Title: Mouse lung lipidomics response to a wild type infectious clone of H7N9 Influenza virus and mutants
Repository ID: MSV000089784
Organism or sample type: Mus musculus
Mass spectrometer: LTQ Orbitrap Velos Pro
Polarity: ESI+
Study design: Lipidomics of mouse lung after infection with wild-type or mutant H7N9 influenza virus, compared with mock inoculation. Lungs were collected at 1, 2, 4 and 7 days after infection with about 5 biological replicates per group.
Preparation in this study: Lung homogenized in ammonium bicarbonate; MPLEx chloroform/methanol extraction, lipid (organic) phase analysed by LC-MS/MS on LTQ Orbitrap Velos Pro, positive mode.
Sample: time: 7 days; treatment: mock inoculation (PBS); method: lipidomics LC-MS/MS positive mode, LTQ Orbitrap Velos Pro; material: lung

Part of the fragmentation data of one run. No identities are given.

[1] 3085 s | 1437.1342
WEAK (<10%): m/z 746.671 916.648 733.730 704.664 917.755 719.741 703.637 687.652 731.610 888.668 734.673
STRONG (>40%): m/z 732.546 915.622 705.666

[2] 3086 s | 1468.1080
WEAK (<10%): m/z 125.000
MEDIUM (10-40%): m/z 185.077 186.077
STRONG (>40%): m/z 184.073

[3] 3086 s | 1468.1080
WEAK (<10%): m/z 749.620 1409.231 917.674 918.766 746.641 750.677 916.647 919.733
MEDIUM (10-40%): m/z 736.635 732.622 748.647 747.653
STRONG (>40%): m/z 734.639 733.661 735.632

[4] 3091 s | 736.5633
WEAK (<10%): m/z 187.081 125.000 127.004
MEDIUM (10-40%): m/z 186.078 185.077
STRONG (>40%): m/z 184.073

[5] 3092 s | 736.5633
WEAK (<10%): m/z 188.024
MEDIUM (10-40%): m/z 186.993
STRONG (>40%): m/z 184.048 186.006 185.031

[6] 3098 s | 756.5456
WEAK (<10%): m/z 572.531 695.629 698.361
MEDIUM (10-40%): m/z 696.589 573.528 184.045
STRONG (>40%): m/z 697.531

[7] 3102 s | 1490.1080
WEAK (<10%): m/z 782.662 706.589 1431.237 708.623 915.763 941.656 797.799 756.811 798.653 733.640 967.780 796.709
MEDIUM (10-40%): m/z 783.688 707.598 772.678 784.736 746.645
STRONG (>40%): m/z 758.613 732.611

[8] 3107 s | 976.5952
MEDIUM (10-40%): m/z 656.745 393.274 734.613 513.497 720.086 617.603 736.479 672.795 828.783 913.871 585.687 674.709 375.316 745.752 655.469 665.350 961.046 932.788 794.728 619.833 753.563 861.119 689.552
STRONG (>40%): m/z 958.835 916.974 917.784 782.688 967.594

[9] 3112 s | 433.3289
MEDIUM (10-40%): m/z 149.023 210.950 208.953
STRONG (>40%): m/z 98.984

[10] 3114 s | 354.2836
WEAK (<10%): m/z 266.991 336.414
MEDIUM (10-40%): m/z 337.242
STRONG (>40%): m/z 103.074 175.061

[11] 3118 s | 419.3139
WEAK (<10%): m/z 307.225 141.042 113.091 377.065 345.280 303.098 363.255 402.327
MEDIUM (10-40%): m/z 293.101 85.072 148.941 401.282 289.173 261.088
STRONG (>40%): m/z 275.037 127.060

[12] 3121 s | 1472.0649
WEAK (<10%): m/z 874.514 732.571
MEDIUM (10-40%): m/z 733.808 783.621 782.772 766.617 729.787 691.883 739.632 765.603 1217.409 707.647 696.542 746.390 754.732 770.438
STRONG (>40%): m/z 1413.919 690.563 741.785 767.769 740.691 755.767 939.493 1454.973 780.682

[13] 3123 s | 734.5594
MEDIUM (10-40%): m/z 184.992 186.028
STRONG (>40%): m/z 184.019

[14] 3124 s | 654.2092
MEDIUM (10-40%): m/z 594.458 609.442 369.357 297.304 368.368 637.634 388.179 311.284 225.222 378.402 342.050 530.620 331.214 591.665 595.387 597.450 645.037 371.272 333.135 325.348 415.359 159.048
STRONG (>40%): m/z 635.569 237.042 387.225 636.487 184.002 608.612

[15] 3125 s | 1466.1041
WEAK (<10%): m/z 746.612 1407.129 916.759 917.724 759.662 915.714
MEDIUM (10-40%): m/z 747.607 748.676
STRONG (>40%): m/z 733.616 734.612 732.631

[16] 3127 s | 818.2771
WEAK (<10%): m/z 340.999 633.604 677.648 676.639 266.961 725.253 183.998 799.933 297.109 503.940 739.457
MEDIUM (10-40%): m/z 371.105 755.206 445.123 355.063 519.238
STRONG (>40%): m/z 503.100 741.124 429.075 281.013

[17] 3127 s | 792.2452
WEAK (<10%): m/z 357.065 359.027 299.061 223.062 708.105 291.022 298.190 138.871 690.317 428.158 499.896 583.198 760.161 423.192 133.161 587.304 107.085
MEDIUM (10-40%): m/z 651.521 237.079 355.072
STRONG (>40%): m/z 184.073

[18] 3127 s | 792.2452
WEAK (<10%): m/z 280.996 649.611 521.077 445.197 430.146 607.613 357.045 372.084 184.013 371.084 741.355 446.200 727.147 756.608
MEDIUM (10-40%): m/z 757.337 504.170 431.181 742.546 503.098 283.013 447.111 429.128 355.193 373.139
STRONG (>40%): m/z 743.193 651.572 505.117 650.559

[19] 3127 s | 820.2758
WEAK (<10%): m/z 357.194 297.284 802.737 801.680 519.265
MEDIUM (10-40%): m/z 447.185 504.164 281.079 503.241 283.076 429.174 430.066 282.064 355.131 371.157 356.130 445.310 341.046 373.162 372.137 184.135 521.202 446.272
STRONG (>40%): m/z 743.097 505.149 757.355 431.215 761.584

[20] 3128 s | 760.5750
MEDIUM (10-40%): m/z 185.025 186.098
STRONG (>40%): m/z 184.041

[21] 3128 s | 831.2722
WEAK (<10%): m/z 648.607 812.658 184.131 813.682 478.415 574.370 646.848
MEDIUM (10-40%): m/z 647.674 770.625
STRONG (>40%): m/z 771.583 772.548

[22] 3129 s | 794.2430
WEAK (<10%): m/z 239.075 355.070 149.045 185.076 299.061 361.026 358.070 287.006 359.064 356.067 283.048 301.057 360.032 238.080 710.170 300.065 341.018 343.015 299.673 701.365 580.396 259.049 650.661 98.877 758.492
MEDIUM (10-40%): m/z 237.079 357.068
STRONG (>40%): m/z 184.073

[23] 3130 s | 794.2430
WEAK (<10%): m/z 357.015 184.043 432.051 433.053 373.157 743.534 448.132 504.227 449.100 523.135 282.953 521.149 652.624 281.995 503.077 429.212 653.667 356.098 375.062 430.092 358.084
MEDIUM (10-40%): m/z 759.134 505.079 507.094 506.125 431.081 447.060
STRONG (>40%): m/z 745.066

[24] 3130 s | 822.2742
WEAK (<10%): m/z 429.161 343.092 374.200
MEDIUM (10-40%): m/z 759.246 431.100 283.162 432.148 281.032 373.212 743.961 282.050 357.127 433.207 504.262 605.675 430.184 449.231 763.556 521.232 447.245 523.185 804.567 184.091
STRONG (>40%): m/z 745.218 505.140 507.112 762.557 506.197

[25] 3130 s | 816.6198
WEAK (<10%): m/z 757.528 630.650 756.662 629.595
MEDIUM (10-40%): m/z 184.071 798.647
STRONG (>40%): m/z 675.579 631.594 758.609

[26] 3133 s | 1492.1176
WEAK (<10%): m/z 772.659 1433.158 748.717 746.674 943.714 916.802 942.694 917.796 941.777 915.792 844.765
MEDIUM (10-40%): m/z 773.680 747.651 774.683
STRONG (>40%): m/z 759.651 733.644 758.654 760.657 732.608 734.624

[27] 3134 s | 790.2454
WEAK (<10%): m/z 221.083 266.998 371.100 311.099 167.054 344.976 239.094 265.253 97.101 95.085 163.059 121.101 91.054 93.070
MEDIUM (10-40%): m/z 285.009 299.062 341.017 281.051 649.515 184.073 149.045 223.063 415.036 429.088 225.042
STRONG (>40%): m/z 355.069 237.079 359.028

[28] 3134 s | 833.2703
WEAK (<10%): m/z 814.564 772.632 355.024 185.022 732.747 649.493 355.998 206.978 562.923 650.686 815.771
MEDIUM (10-40%): m/z 773.557 774.568
STRONG (>40%): m/z 183.976

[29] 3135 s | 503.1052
WEAK (<10%): m/z 147.066 239.095 264.268
MEDIUM (10-40%): m/z 415.036 221.084 167.055 359.028 326.966 341.017
STRONG (>40%): m/z 149.045 299.061 281.051 344.976

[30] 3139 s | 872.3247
MEDIUM (10-40%): m/z 813.711 503.285 777.208 796.533 811.475 741.171 592.289 616.283 814.556 629.572 478.480 838.605 686.717 853.609 615.323 502.503 605.720 688.444 501.209 689.301 706.116 500.278 809.745 567.370
STRONG (>40%): m/z 854.658 812.563 184.015 687.717

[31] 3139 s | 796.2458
WEAK (<10%): m/z 613.480 198.089 162.956 737.456 185.077 781.171 125.000
STRONG (>40%): m/z 184.073

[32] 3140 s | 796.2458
WEAK (<10%): m/z 505.161 432.122 431.127 373.057 434.099 613.629 375.178 736.599 359.152 357.137 745.467 522.250 655.641 358.147 285.066 284.104 447.143
MEDIUM (10-40%): m/z 761.201 507.134 184.041 506.180 509.114 508.144 433.113 449.226 283.026
STRONG (>40%): m/z 747.101 737.516

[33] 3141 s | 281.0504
WEAK (<10%): m/z 235.178 193.197 253.158 207.201 265.202 155.065 223.112 225.202 239.198 73.102 195.097 149.152 205.896 169.064 183.171 125.102 150.921 163.213 139.081 246.081 211.132 120.987 237.147
MEDIUM (10-40%): m/z 123.151
STRONG (>40%): m/z 221.082 263.326

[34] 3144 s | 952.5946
WEAK (<10%): m/z 327.062 568.639 474.241 916.678 784.700 601.539
MEDIUM (10-40%): m/z 936.392 920.307 937.170 309.303 526.866 352.943 836.736 806.604 627.478 888.485 826.795 671.599 702.635 894.380 816.794 726.889 730.781 592.433 732.466 296.251 496.444
STRONG (>40%): m/z 934.710

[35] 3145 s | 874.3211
WEAK (<10%): m/z 237.076 107.917 160.975 229.119 158.009 446.514
MEDIUM (10-40%): m/z 100.112 502.326 478.329
STRONG (>40%): m/z 184.073 300.014

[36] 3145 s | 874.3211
WEAK (<10%): m/z 688.963 690.486 812.083 746.503 838.772 653.777 756.290 779.305 503.468 531.136 755.026 504.433 844.093
MEDIUM (10-40%): m/z 689.754 534.423 184.000 855.728 815.572 864.847 618.465 575.566 590.303
STRONG (>40%): m/z 502.385 478.344 558.252 814.526 300.005 856.713

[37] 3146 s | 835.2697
WEAK (<10%): m/z 747.686 185.031 627.576 651.663 775.563 446.373 776.529 790.786 356.326 791.763 628.700 748.508 357.134 785.199 208.021 430.152 640.573 267.018 774.389 389.392 733.629 355.063 760.888
MEDIUM (10-40%): m/z 650.567 649.623 817.613 816.684
STRONG (>40%): m/z 184.035

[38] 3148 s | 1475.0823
WEAK (<10%): m/z 759.656 731.867 1416.050 735.630 716.455 747.724 861.874 692.703 733.015 785.483 838.681 742.844 883.015 669.615 718.537 808.670 942.743 560.743 690.417 1338.987 876.665 899.352 684.642
MEDIUM (10-40%): m/z 772.742
STRONG (>40%): m/z 941.731 758.734 717.694

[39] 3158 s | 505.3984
WEAK (<10%): m/z 427.969 445.372 496.709 461.212 470.465 418.040 341.094 424.215
MEDIUM (10-40%): m/z 281.991 343.058 221.094 488.454 446.316 489.155 442.356 400.694 222.088 284.104 469.431 447.319 184.058 223.179 123.110
STRONG (>40%): m/z 487.483 283.053 460.292 280.996 417.072

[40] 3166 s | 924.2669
WEAK (<10%): m/z 906.503 503.179 281.141 651.399 577.052 864.882 582.367 650.794 622.508 478.324 664.664 341.105 274.164 683.042 682.222 667.360 670.613 643.203 552.311 445.197 604.428 504.466
MEDIUM (10-40%): m/z 355.092 888.521 371.200 519.204
STRONG (>40%): m/z 889.323 429.158

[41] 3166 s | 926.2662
WEAK (<10%): m/z 445.261 446.087 356.120 889.451 503.240 373.291 447.140 342.039 742.052 224.142 758.609 341.016 579.195 759.811 372.244 526.503 867.876 399.404
MEDIUM (10-40%): m/z 429.094 343.135 430.146 780.724 431.203 908.643 355.332 357.076 505.401
STRONG (>40%): m/z 891.261

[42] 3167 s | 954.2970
WEAK (<10%): m/z 505.328 889.386 504.126 267.995 521.231 249.087 520.186
MEDIUM (10-40%): m/z 373.118 356.087 371.193 372.147 267.037 341.031 445.130 343.081 283.117 281.048 447.262 297.187 446.036 503.106 519.287
STRONG (>40%): m/z 429.192 431.193 891.248 355.125 430.078 357.125

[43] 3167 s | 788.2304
WEAK (<10%): m/z 445.104 665.522 770.568 429.049 728.534 744.532 729.558 646.548 769.706 604.667 185.003 746.435
MEDIUM (10-40%): m/z 184.000 371.083 355.049
STRONG (>40%): m/z 745.517 647.542 603.586

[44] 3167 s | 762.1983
WEAK (<10%): m/z 429.097 430.145 266.972 343.017 187.095 577.642 269.077 341.059 505.361 342.019
MEDIUM (10-40%): m/z 373.071 371.087 185.025 355.054 357.046 447.101 372.094 186.018 719.531 621.519 356.022 431.070 445.101 446.121
STRONG (>40%): m/z 184.026

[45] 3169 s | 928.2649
WEAK (<10%): m/z 432.049 430.206 506.146 372.152 586.709 505.246 780.861 284.092 840.605 695.578 375.131 343.254 654.292 796.563 506.928 429.155 810.531 645.263 766.599 343.980 264.267
MEDIUM (10-40%): m/z 356.098 357.135 892.443 447.095 431.117 869.361
STRONG (>40%): m/z 893.310

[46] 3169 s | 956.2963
MEDIUM (10-40%): m/z 429.055 358.073 355.100 373.042 371.215 341.059 356.058 359.101 269.083 417.203 447.248 372.233 390.951 430.198 449.163 225.275 267.899 581.110 283.122 281.151 342.132 840.474 343.100
STRONG (>40%): m/z 431.067 357.109 893.306 432.166 433.141

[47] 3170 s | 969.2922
MEDIUM (10-40%): m/z 799.752 237.109 715.043 452.503
STRONG (>40%): m/z 917.127 386.094 807.559 805.458 950.904 371.251 713.649 953.150 638.318 431.345 503.312

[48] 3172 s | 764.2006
WEAK (<10%): m/z 186.077 601.517 357.067 223.063 600.513 355.069 358.068 359.064 287.006 356.069 225.058 95.085 301.057 285.009 187.081 125.000 299.061 283.049 281.049 361.026 224.064
MEDIUM (10-40%): m/z 623.499 164.008 185.077 120.966 622.488
STRONG (>40%): m/z 184.073

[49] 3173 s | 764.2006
WEAK (<10%): m/z 374.100 721.527 720.610 375.152 372.103 371.087 449.183 356.082 355.038 183.985 359.059 358.066 431.103 448.112 624.173 433.158 446.121 432.091 268.979 445.080 430.111
MEDIUM (10-40%): m/z 373.085 357.080 447.115 622.546
STRONG (>40%): m/z 623.545

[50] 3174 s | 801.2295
WEAK (<10%): m/z 615.704 758.720 616.645 740.711 185.015 765.699 617.622 580.329 784.695 635.951 781.942 226.153 486.521 502.478 766.687 417.374 737.386
MEDIUM (10-40%): m/z 741.590 743.607 630.643 629.609 757.689
STRONG (>40%): m/z 183.970 782.603 659.571 783.682 660.607 742.520

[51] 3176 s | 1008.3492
MEDIUM (10-40%): m/z 962.881 756.577 884.208 264.311 268.040 355.029 720.408 862.845 601.474 338.269 405.403 652.581 947.001 830.730
STRONG (>40%): m/z 990.200 752.338 825.827 991.208 780.756 729.682 401.023 906.324 949.982 948.716 902.717 314.188 324.192 280.309
